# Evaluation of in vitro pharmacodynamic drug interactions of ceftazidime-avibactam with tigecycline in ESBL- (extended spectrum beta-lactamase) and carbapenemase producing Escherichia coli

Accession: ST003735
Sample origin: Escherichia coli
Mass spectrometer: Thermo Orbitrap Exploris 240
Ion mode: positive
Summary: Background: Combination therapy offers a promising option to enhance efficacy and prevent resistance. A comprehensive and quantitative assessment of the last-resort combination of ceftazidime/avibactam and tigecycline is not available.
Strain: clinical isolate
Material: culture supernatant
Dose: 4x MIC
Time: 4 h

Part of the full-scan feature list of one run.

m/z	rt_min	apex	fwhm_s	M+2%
129.0738	4.28	3.9e4	84	-
457.3015	4.28	3.8e4	9	-
244.1735	4.28	2.9e4	7	-
89.0595	4.28	2.9e4	12	-
106.0497	4.30	2.5e5	9	-
396.2158	4.30	2.5e5	9	-
251.1363	4.30	2.0e5	7	-
501.2653	4.30	9.7e4	8	-
517.2391	4.30	6.3e4	5	-
233.0953	4.30	4.7e4	10	-
344.2275	4.30	3.2e4	56	-
84.0442	4.31	2.3e5	34	-
741.3684	4.31	8.2e4	5	-
74.0711	4.31	7.6e4	5	-
793.7123	4.31	5.4e4	8	-
356.2540	4.31	4.9e4	50	-
304.1764	4.31	4.4e4	15	-
539.3178	4.31	4.2e4	14	-
207.0874	4.31	4.1e4	42	-
166.0530	4.31	4.0e4	23	-
259.1110	4.31	3.3e4	80	-
229.1083	4.33	1.3e5	11	-
257.1006	4.33	1.2e5	5	-
228.4164	4.33	1.1e5	22	-
124.0391	4.33	4.6e4	53	-
95.0602	4.33	3.8e4	101	-
273.1268	4.33	3.7e4	69	-
234.1526	4.33	3.4e4	40	-
370.2696	4.33	3.4e4	43	-
229.1484	4.34	5.6e5	10	-
765.6814	4.34	7.2e4	9	-
132.0986	4.34	6.3e4	5	-
184.1078	4.34	4.0e4	43	-
69.0446	4.34	3.6e4	25	-
168.0911	4.34	3.5e4	22	-
277.1736	4.34	3.2e4	7	-
514.3228	4.36	1.4e5	15	-
161.0919	4.36	4.6e4	16	-
139.1228	4.36	4.1e4	31	-
614.4830	4.36	3.8e4	41	-
